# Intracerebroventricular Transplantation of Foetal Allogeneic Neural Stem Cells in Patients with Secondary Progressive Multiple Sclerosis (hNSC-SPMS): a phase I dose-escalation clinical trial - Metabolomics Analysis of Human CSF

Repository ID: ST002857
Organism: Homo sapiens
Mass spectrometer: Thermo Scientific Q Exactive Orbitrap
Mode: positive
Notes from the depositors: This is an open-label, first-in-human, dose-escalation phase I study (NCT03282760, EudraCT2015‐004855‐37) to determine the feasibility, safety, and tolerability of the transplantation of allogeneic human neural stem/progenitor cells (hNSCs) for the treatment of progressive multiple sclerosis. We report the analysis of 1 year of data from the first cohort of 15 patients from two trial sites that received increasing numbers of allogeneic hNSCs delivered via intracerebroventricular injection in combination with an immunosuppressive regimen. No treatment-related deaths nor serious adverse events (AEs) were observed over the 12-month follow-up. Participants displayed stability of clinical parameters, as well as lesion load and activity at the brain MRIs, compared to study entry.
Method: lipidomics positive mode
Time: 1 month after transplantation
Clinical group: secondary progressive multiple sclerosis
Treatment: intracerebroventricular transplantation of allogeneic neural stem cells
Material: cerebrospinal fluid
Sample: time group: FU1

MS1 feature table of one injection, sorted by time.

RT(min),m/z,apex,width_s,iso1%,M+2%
2.53,507.0662,1.7e5,6,45,-
2.53,491.0346,1.6e5,6,47,-
2.53,651.1014,1.5e5,6,-,-
2.53,507.1565,1.3e5,10,31,-
2.53,579.1956,1.0e5,8,55,-
2.53,567.1233,7.0e4,6,-,-
2.53,563.1644,7.0e4,6,-,-
2.53,653.1000,6.7e4,5,-,-
2.53,700.2521,6.4e4,8,-,-
2.53,840.1557,6.3e4,13,76,85
2.53,495.2692,3.9e4,11,-,-
2.53,412.0937,3.1e4,30,-,-
2.55,429.2399,1.4e5,10,29,-
2.55,581.1022,1.1e5,10,42,-
2.55,261.1483,7.7e4,10,-,-
2.55,912.1953,7.3e4,6,-,-
2.55,695.1379,6.8e4,9,-,-
2.55,436.3421,6.3e4,11,-,-
2.55,639.1606,5.3e4,10,-,-
2.55,803.5426,4.4e4,6,-,-
2.57,730.2444,2.0e5,6,56,45
2.57,651.1443,1.0e5,6,-,-
2.57,652.1452,7.3e4,5,-,-
2.57,259.1903,6.9e4,6,-,-
2.57,492.4047,4.5e4,9,-,-
2.57,464.3732,3.2e4,12,-,-
2.59,673.1132,5.5e4,8,63,-
2.59,696.0962,5.3e4,5,-,-
2.61,521.1178,7.5e4,8,-,-
2.61,893.2543,4.5e4,9,88,58
2.61,854.2271,4.2e4,8,-,-
2.61,508.1898,3.6e4,9,-,-
2.63,337.0751,2.6e4,25,-,-
2.66,312.3261,5.5e4,9,-,-
2.66,729.1870,4.1e4,8,-,-
2.66,241.2164,1.8e4,50,-,-
2.68,360.3237,1.7e5,9,27,-
2.68,669.1539,1.5e5,7,52,41
2.68,647.1653,8.4e4,5,52,-
2.68,321.3153,8.4e4,9,-,-
2.68,821.2160,4.2e4,5,68,-
2.68,670.2425,3.9e4,21,57,-
2.68,329.1267,2.1e4,33,-,-
2.68,396.3949,2.1e4,7,-,-
2.68,302.0582,1.9e4,48,-,-
2.68,250.1778,1.8e4,27,-,-
2.68,154.1201,1.6e4,17,-,-
2.70,781.1887,1.9e5,7,66,48
2.70,419.3155,1.2e5,12,28,-
2.70,632.1924,1.1e5,30,33,-
2.70,797.1610,6.0e4,5,-,-
2.70,741.1953,5.5e4,8,-,-
2.70,368.4251,4.6e4,12,-,-
2.70,441.2970,2.9e4,7,-,-
2.70,187.1443,2.3e4,69,-,-
2.70,285.2426,1.8e4,95,-,-
2.70,477.3684,1.7e4,7,-,-
2.70,277.1758,1.4e4,9,-,-
2.72,780.1901,1.1e5,9,-,-
2.72,331.2842,1.7e4,29,-,-
2.72,279.2321,1.6e4,27,-,-
2.72,424.3639,1.4e4,20,-,-
2.74,614.1641,3.3e4,12,-,-
2.74,155.1180,1.8e4,16,-,-
2.76,760.5848,4.7e4,5,-,-
2.79,366.3734,9.6e4,12,23,-
2.79,803.2066,6.8e4,8,44,-
2.79,745.1533,6.6e4,12,67,52
2.79,767.1360,4.4e4,8,62,-
2.79,433.3315,3.9e4,10,-,-
2.79,556.4424,1.7e4,8,-,-
2.79,379.1305,1.4e4,8,-,-
2.81,757.2557,1.6e5,7,71,47
2.81,474.2682,1.9e4,34,-,-
2.81,496.4210,1.5e4,17,-,-
2.83,891.2775,2.3e5,7,81,67
2.83,850.2511,2.0e5,7,73,59
2.83,953.2234,6.9e4,8,69,61
2.83,912.1972,6.7e4,8,88,63
2.83,519.3437,1.9e4,38,-,-
2.85,447.3470,1.5e5,9,28,-
2.85,505.4004,3.8e4,10,-,-
2.85,340.3577,3.2e4,7,-,-
2.85,469.3293,2.9e4,8,-,-
2.85,331.1069,1.4e4,17,-,-
2.87,597.2246,1.3e4,8,-,-
2.87,540.4470,1.2e4,10,-,-
2.90,473.2649,5.0e4,62,-,-
2.90,685.1857,5.0e4,8,-,-
2.90,425.3628,2.1e4,5,-,-
2.90,461.3622,1.8e4,5,-,-
2.90,170.1653,1.4e4,7,-,-
2.94,721.5070,2.3e5,8,-,-
2.94,750.5586,7.3e4,8,-,-
2.94,279.1119,2.2e4,44,-,-
2.94,665.4608,1.9e4,5,-,-
2.94,369.0677,1.6e4,21,-,-
2.94,157.0973,1.5e4,30,-,-
2.96,208.1335,1.2e4,10,-,-
2.98,758.5698,4.3e4,5,-,-
2.98,852.2293,4.1e4,5,76,56
2.98,782.5694,3.7e4,7,-,-
2.98,176.9832,3.6e4,50,-,-
2.98,893.2566,3.4e4,5,87,-
2.98,320.0575,2.1e4,25,-,-
2.98,202.1290,2.1e4,34,-,-
2.98,227.1061,2.0e4,33,-,-
3.00,326.0938,9.8e4,38,31,-
3.00,185.0859,4.5e4,43,-,-
3.00,383.0478,3.7e4,38,-,-
3.00,394.3465,3.7e4,10,-,-
3.00,167.0485,3.3e4,56,-,-
3.00,162.0666,2.5e4,50,-,-
3.03,179.0766,7.6e4,56,-,-
3.03,142.0351,7.0e4,52,-,-
3.03,219.0542,2.4e4,40,-,-
3.03,166.0516,2.3e4,44,-,-
3.03,338.9681,1.9e4,23,-,-
3.05,303.0778,1.1e5,35,31,27
3.05,319.0555,9.8e4,39,-,-
3.05,347.1217,7.1e4,38,-,-
3.05,237.1011,7.1e4,56,-,-
3.05,342.0715,7.0e4,34,24,-
3.05,177.0800,5.4e4,52,-,-
3.05,201.0631,4.5e4,52,-,-
3.05,322.9902,4.4e4,33,-,-
3.05,184.0570,4.2e4,39,-,-
3.05,223.1212,3.9e4,52,-,-
3.05,325.0232,3.6e4,57,-,-
3.05,284.0467,3.0e4,42,-,-
3.05,200.0960,2.5e4,46,-,-
3.05,158.9726,2.5e4,50,-,-
3.05,282.0137,2.3e4,29,-,-
3.05,219.1443,2.3e4,37,-,-
3.05,186.0858,2.0e4,37,-,-
3.05,200.0233,1.8e4,30,-,-
3.05,202.0562,1.6e4,25,-,-
3.05,361.0416,1.3e4,8,-,-
3.07,345.1248,2.6e5,37,-,-
3.07,241.0860,1.0e5,67,-,-
3.07,760.5855,9.2e4,5,47,-
3.07,195.0542,4.2e4,59,-,-
3.07,303.1140,3.8e4,31,-,-
3.07,247.1141,3.7e4,40,-,-
3.07,261.1551,3.4e4,43,-,-
3.07,300.0244,3.2e4,38,-,-
3.07,240.9867,3.1e4,39,-,-
3.07,139.9880,2.8e4,59,-,-
3.07,199.0757,2.7e4,52,-,-
3.07,328.0910,2.6e4,42,-,-
3.07,241.1230,2.5e4,44,-,-
3.07,260.0809,2.4e4,38,-,-
3.07,261.0308,1.8e4,14,-,-
3.07,274.9753,1.8e4,23,-,-
3.07,183.0481,1.5e4,14,-,-
3.09,277.0084,3.1e4,39,-,-
3.09,319.0919,2.6e4,31,-,-
3.09,160.0169,2.4e4,53,-,-
3.09,222.0052,2.2e4,39,-,-
3.09,153.1024,1.6e4,21,-,-
3.09,279.1232,1.3e4,8,-,-
3.11,260.1172,2.2e5,53,13,-
3.11,361.1023,1.3e5,35,21,14
3.11,246.1373,9.1e4,43,-,-
3.11,301.0450,7.4e4,35,-,-
3.11,199.0014,6.7e4,60,-,-
3.11,263.1344,5.7e4,46,-,-
3.11,367.0704,5.5e4,46,36,-
3.11,201.0974,4.9e4,44,-,-
3.11,158.0490,4.5e4,46,-,-
3.11,216.0910,3.2e4,47,-,-
3.11,285.0667,2.9e4,34,-,-
3.11,203.0934,2.9e4,13,-,-
3.11,203.0769,2.5e4,35,-,-
3.11,187.0565,1.8e4,29,-,-
3.11,228.0829,1.7e4,16,-,-
3.11,459.2852,1.6e4,25,-,-
3.13,177.0436,2.1e5,48,-,-
3.13,205.1106,1.9e5,40,9,-
3.13,203.0880,1.5e5,47,-,-
3.13,279.1482,1.3e5,48,12,-
3.13,158.0127,1.0e5,52,-,-
3.13,219.0303,9.0e4,53,-,-
3.13,346.1262,8.2e4,37,-,-
3.13,218.0325,3.5e4,52,-,-
3.13,199.0392,3.5e4,65,-,-
3.13,222.1243,3.4e4,46,-,-
3.13,258.9978,3.3e4,39,-,-
3.13,180.9785,3.0e4,43,-,-
3.13,140.9858,2.5e4,57,-,-
3.13,321.0803,2.5e4,35,-,-
3.13,348.0989,2.1e4,26,-,-
3.13,346.1011,1.9e4,36,-,-
3.13,321.0532,1.8e4,25,-,-
3.13,417.0334,1.7e4,13,-,-
3.13,413.2327,1.5e4,10,-,-
3.13,337.0580,1.3e4,5,-,-
3.16,263.1454,7.0e4,47,-,-
3.16,161.0408,3.1e4,46,-,-
3.16,163.0636,3.1e4,53,-,-
